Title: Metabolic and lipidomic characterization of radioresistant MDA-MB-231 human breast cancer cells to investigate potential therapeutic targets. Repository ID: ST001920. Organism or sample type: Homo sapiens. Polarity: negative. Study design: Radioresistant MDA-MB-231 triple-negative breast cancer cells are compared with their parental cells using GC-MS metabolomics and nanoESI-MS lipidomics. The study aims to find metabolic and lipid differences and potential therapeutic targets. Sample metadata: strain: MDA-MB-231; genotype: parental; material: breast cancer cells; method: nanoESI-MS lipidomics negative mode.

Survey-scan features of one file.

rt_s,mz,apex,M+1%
51,562.0,7.9e3,-
51,760.0,7.7e3,-
52,537.2,1.1e4,47
52,584.7,9.9e3,-
52,760.0,6.9e3,-
52,616.0,5.6e3,-
52,568.1,5.6e3,-
52,785.9,9.5e3,-
52,885.6,7.7e3,-
52,586.9,6.7e3,-
52,558.9,5.8e3,-
52,536.3,5.6e3,-
52,562.3,6.1e3,-
52,535.1,8.2e3,-
52,608.6,6.1e3,-
53,785.5,7.3e3,-
53,586.8,6.9e3,-
53,563.0,1.8e4,-
53,585.2,9.8e3,-
53,536.9,1.2e4,-
53,786.0,9.4e3,63
53,596.1,6.3e3,-
53,534.4,5.7e3,-
53,564.8,9.7e3,-
53,584.6,9.7e3,-
53,584.9,1.1e4,-
54,535.2,8.8e3,-
54,788.3,8.1e3,53
54,594.2,9.8e3,-
54,536.4,7.1e3,-
54,566.3,6.9e3,-
54,747.6,5.7e3,-
54,565.1,1.1e4,-
54,585.9,7.0e3,-
54,564.0,1.0e4,-
54,560.8,6.3e3,-
54,537.1,1.2e4,-
55,785.6,7.8e3,-
55,566.1,7.2e3,-
55,568.3,5.7e3,-
